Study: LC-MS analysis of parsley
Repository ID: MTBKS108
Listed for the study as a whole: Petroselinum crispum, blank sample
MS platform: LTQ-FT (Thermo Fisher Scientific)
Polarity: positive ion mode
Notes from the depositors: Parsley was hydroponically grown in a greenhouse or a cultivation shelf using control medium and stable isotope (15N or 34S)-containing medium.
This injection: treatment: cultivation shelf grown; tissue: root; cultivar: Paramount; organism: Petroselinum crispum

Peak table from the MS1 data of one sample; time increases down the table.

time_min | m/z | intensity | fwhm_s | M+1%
96.94 | 378.2426 | 6.3e4 | 23 | 31
97.04 | 552.9068 | 3.9e4 | 30 | 38
97.07 | 667.6069 | 2.9e4 | 38 | -
97.14 | 778.4098 | 5.5e4 | 16 | 44
97.14 | 552.8933 | 4.1e4 | 14 | -
97.25 | 601.4002 | 7.4e4 | 26 | 36
97.25 | 614.3301 | 4.1e4 | 16 | -
97.25 | 552.8999 | 3.9e4 | 42 | -
97.25 | 328.2265 | 3.9e4 | 10 | -
97.28 | 808.4208 | 4.8e4 | 28 | 55
97.28 | 691.1259 | 3.8e4 | 22 | -
97.31 | 555.4198 | 9.7e4 | 15 | 49
97.31 | 552.9173 | 3.0e4 | 14 | -
97.34 | 614.3392 | 4.8e4 | 28 | -
97.34 | 329.2302 | 3.1e4 | 8 | -
97.47 | 531.3834 | 1.0e5 | 18 | 40
97.47 | 632.4311 | 6.5e4 | 16 | 39
97.47 | 614.3103 | 5.1e4 | 10 | -
97.47 | 471.3622 | 4.7e4 | 18 | 32
97.47 | 691.0938 | 4.3e4 | 10 | -
97.47 | 552.8806 | 4.3e4 | 10 | -
97.50 | 877.5983 | 1.0e5 | 14 | 55
97.50 | 944.7157 | 4.8e4 | 18 | 68
97.50 | 817.5771 | 4.1e4 | 14 | 63
97.50 | 489.3727 | 4.0e4 | 14 | 37
97.50 | 572.4099 | 3.6e4 | 14 | 48
97.53 | 389.2473 | 4.6e4 | 24 | 29
97.60 | 614.2911 | 4.4e4 | 12 | -
97.60 | 552.8644 | 4.1e4 | 10 | -
97.60 | 691.0743 | 3.7e4 | 10 | -
97.71 | 614.3215 | 4.9e4 | 31 | -
97.77 | 691.1088 | 4.3e4 | 67 | -
97.81 | 327.2713 | 8.4e4 | 96 | -
97.87 | 614.3009 | 4.1e4 | 10 | -
97.87 | 552.8729 | 3.7e4 | 10 | -
97.87 | 691.0863 | 3.4e4 | 12 | -
98.01 | 275.1641 | 3.7e4 | 25 | 23
98.15 | 614.3083 | 4.2e4 | 15 | -
98.15 | 691.0945 | 3.7e4 | 17 | -
98.29 | 614.2977 | 4.6e4 | 17 | -
98.29 | 691.0798 | 3.8e4 | 13 | -
98.40 | 600.4175 | 5.8e4 | 21 | 43
98.40 | 614.3102 | 4.1e4 | 16 | -
98.43 | 552.8803 | 3.8e4 | 25 | -
98.46 | 489.2273 | 7.0e4 | 18 | 40
98.46 | 506.2540 | 2.9e4 | 16 | 30
98.50 | 527.1833 | 3.3e4 | 19 | 30
98.67 | 282.2791 | 4.1e4 | 31 | -
98.67 | 614.2990 | 3.7e4 | 25 | -
98.67 | 552.8731 | 3.3e4 | 21 | -
98.71 | 677.3801 | 3.3e4 | 17 | 49
98.81 | 635.4135 | 3.0e4 | 47 | 38
98.85 | 691.1168 | 3.6e4 | 13 | -
98.92 | 619.4395 | 4.7e4 | 45 | -
98.92 | 552.8825 | 3.7e4 | 23 | -
98.95 | 614.3335 | 4.5e4 | 21 | -
98.95 | 691.1268 | 3.5e4 | 14 | -
98.95 | 552.9050 | 3.4e4 | 12 | -
99.05 | 614.3181 | 4.7e4 | 27 | -
99.05 | 691.1034 | 3.8e4 | 14 | -
99.05 | 327.2713 | 3.7e4 | 12 | -
99.12 | 552.8913 | 3.9e4 | 25 | -
99.19 | 614.3072 | 4.4e4 | 25 | -
99.19 | 691.0911 | 3.6e4 | 16 | -
99.26 | 552.8615 | 5.4e4 | 20 | -
99.26 | 502.6032 | 3.0e4 | 37 | -
99.29 | 614.2721 | 3.7e4 | 19 | -
99.29 | 569.3584 | 3.5e4 | 22 | 36
99.29 | 552.8461 | 2.9e4 | 10 | -
99.32 | 268.2057 | 7.6e4 | 8 | -
99.32 | 691.0530 | 3.4e4 | 10 | -
99.36 | 614.2892 | 6.1e4 | 15 | -
99.36 | 344.2583 | 2.9e4 | 14 | 32
99.39 | 656.5431 | 3.6e4 | 14 | 40
99.42 | 614.2989 | 7.5e4 | 12 | -
99.42 | 502.6113 | 4.0e4 | 9 | -
99.42 | 789.8040 | 3.4e4 | 10 | -
99.45 | 614.2819 | 9.6e4 | 11 | -
99.45 | 552.8543 | 8.3e4 | 10 | -
99.45 | 691.0652 | 7.9e4 | 9 | -
99.45 | 502.5963 | 5.5e4 | 7 | -
99.45 | 394.9001 | 4.5e4 | 10 | -
99.45 | 1286.1687 | 3.8e4 | 33 | -
99.45 | 425.2759 | 2.9e4 | 7 | -
99.48 | 599.4094 | 8.5e4 | 31 | 36
99.48 | 952.8450 | 7.3e4 | 29 | -
99.48 | 552.8706 | 6.1e4 | 14 | -
99.48 | 661.3850 | 3.7e4 | 16 | 42
99.48 | 233.0444 | 3.5e4 | 17 | -
99.48 | 394.9113 | 3.2e4 | 9 | -
99.48 | 310.2354 | 3.1e4 | 10 | -
99.51 | 369.1695 | 4.8e4 | 14 | -
99.51 | 520.7158 | 3.1e4 | 35 | -
99.53 | 644.5914 | 8.6e4 | 26 | 22
99.53 | 327.2713 | 7.8e4 | 35 | -
99.53 | 612.6470 | 5.7e4 | 346 | -
99.53 | 673.2211 | 5.6e4 | 35 | -
99.53 | 677.0229 | 5.2e4 | 39 | -
99.53 | 679.5237 | 4.6e4 | 14 | 42
99.53 | 552.8998 | 3.4e4 | 12 | -
99.53 | 483.7228 | 3.4e4 | 39 | -
99.53 | 588.4807 | 3.2e4 | 24 | -
99.53 | 519.5873 | 3.0e4 | 38 | -
99.56 | 824.6739 | 1.3e5 | 16 | 63
99.56 | 641.5085 | 1.3e5 | 16 | 53
99.56 | 282.2790 | 1.0e5 | 27 | 20
99.56 | 869.7601 | 1.0e5 | 24 | 58
99.56 | 964.8263 | 9.0e4 | 35 | -
99.56 | 562.9528 | 8.5e4 | 39 | -
99.56 | 962.2449 | 7.8e4 | 35 | -
99.56 | 517.7182 | 7.7e4 | 346 | -
99.56 | 750.2051 | 7.6e4 | 40 | -
99.56 | 967.4215 | 7.3e4 | 35 | -
99.56 | 560.3216 | 6.7e4 | 40 | -
99.56 | 959.6773 | 6.6e4 | 33 | -
99.56 | 938.8653 | 6.4e4 | 26 | 28
99.56 | 1009.8192 | 6.3e4 | 16 | 90
99.56 | 519.2123 | 6.1e4 | 44 | 33
99.56 | 1124.1133 | 6.0e4 | 35 | -
99.56 | 675.7501 | 5.4e4 | 345 | -
99.56 | 562.0730 | 5.2e4 | 38 | -
99.56 | 394.9213 | 5.2e4 | 24 | -
99.56 | 1382.1596 | 5.0e4 | 7 | -
99.56 | 481.1347 | 5.0e4 | 344 | -
99.56 | 1095.9339 | 4.9e4 | 16 | 86
99.56 | 1125.8725 | 4.6e4 | 22 | -
99.56 | 847.0686 | 4.5e4 | 44 | -
99.56 | 756.5714 | 4.5e4 | 20 | 54
99.56 | 518.4637 | 4.4e4 | 37 | -
99.56 | 518.8378 | 4.3e4 | 350 | -
99.56 | 286.2163 | 4.1e4 | 12 | -
99.56 | 845.0784 | 3.9e4 | 33 | -
99.56 | 657.5668 | 3.9e4 | 31 | -
99.56 | 610.5665 | 3.9e4 | 33 | -
99.56 | 846.0705 | 3.9e4 | 348 | -
99.56 | 613.6919 | 3.8e4 | 35 | -
99.56 | 1027.8310 | 3.7e4 | 14 | 74
99.56 | 841.1256 | 3.2e4 | 44 | -
99.56 | 518.0904 | 3.2e4 | 35 | -
99.56 | 1353.9977 | 3.1e4 | 20 | -
99.56 | 1348.9171 | 3.1e4 | 19 | -
99.56 | 966.1222 | 3.1e4 | 35 | -
99.56 | 666.5817 | 2.9e4 | 26 | -
99.59 | 614.3160 | 1.2e5 | 10 | -
99.59 | 552.8845 | 1.0e5 | 20 | -
99.59 | 691.1070 | 9.6e4 | 11 | -
99.59 | 843.0973 | 8.0e4 | 44 | -
99.59 | 614.7410 | 7.2e4 | 39 | -
99.59 | 502.6248 | 6.6e4 | 12 | -
99.59 | 1120.6105 | 6.5e4 | 30 | -
99.59 | 516.9733 | 6.4e4 | 42 | -
99.59 | 789.8324 | 5.8e4 | 11 | -
99.59 | 747.0884 | 5.7e4 | 40 | -
99.59 | 748.6435 | 5.5e4 | 42 | -
99.59 | 1127.6373 | 5.3e4 | 28 | -
99.59 | 1122.3592 | 5.0e4 | 32 | -
99.59 | 494.3781 | 4.8e4 | 18 | 45
99.59 | 839.1629 | 4.3e4 | 40 | -
99.59 | 801.6583 | 4.3e4 | 14 | 47
99.59 | 921.4646 | 3.9e4 | 11 | -
99.59 | 563.8353 | 3.7e4 | 35 | -
99.59 | 923.7082 | 3.7e4 | 14 | 70
99.59 | 941.7177 | 3.7e4 | 16 | 92
99.59 | 460.7403 | 3.6e4 | 12 | -
99.59 | 425.2980 | 3.6e4 | 19 | -
99.59 | 615.7937 | 3.3e4 | 33 | -
99.59 | 480.4916 | 3.1e4 | 33 | -
99.59 | 559.4518 | 2.9e4 | 344 | -
99.59 | 1343.8778 | 2.9e4 | 22 | -
99.62 | 614.3258 | 1.0e5 | 7 | -
99.62 | 552.8936 | 9.0e4 | 14 | -
99.62 | 561.1965 | 6.2e4 | 348 | -
99.62 | 502.6335 | 5.8e4 | 12 | -
99.62 | 372.3291 | 4.9e4 | 20 | -
99.62 | 682.5347 | 3.9e4 | 14 | 48
99.62 | 653.5355 | 3.3e4 | 35 | 42
99.65 | 937.8625 | 7.5e4 | 28 | -
99.65 | 442.3346 | 4.2e4 | 29 | -
99.65 | 455.2792 | 3.6e4 | 24 | -
99.68 | 951.8419 | 9.9e4 | 31 | -
99.68 | 653.5719 | 5.2e4 | 26 | -
99.68 | 616.5123 | 5.0e4 | 24 | 40
99.68 | 921.4328 | 3.4e4 | 18 | -
99.68 | 569.4350 | 3.3e4 | 16 | 31
99.68 | 460.7287 | 3.0e4 | 8 | -
99.71 | 614.3048 | 9.7e4 | 12 | -
99.71 | 394.9119 | 3.3e4 | 14 | -
99.75 | 1287.1712 | 4.3e4 | 35 | 41
99.78 | 614.2943 | 7.4e4 | 29 | -
99.85 | 691.0600 | 4.4e4 | 11 | -
99.88 | 649.5588 | 7.2e4 | 25 | 39
99.95 | 961.8443 | 6.6e4 | 23 | -
99.99 | 569.3586 | 8.5e4 | 23 | 36
100.06 | 962.8473 | 4.2e4 | 25 | -
100.09 | 691.1042 | 6.0e4 | 20 | -
100.13 | 328.2844 | 4.0e4 | 8 | -
100.13 | 502.6224 | 3.6e4 | 28 | -
100.13 | 327.2714 | 3.6e4 | 36 | -
100.16 | 282.2791 | 7.2e4 | 22 | 14
100.16 | 552.8791 | 5.3e4 | 19 | -
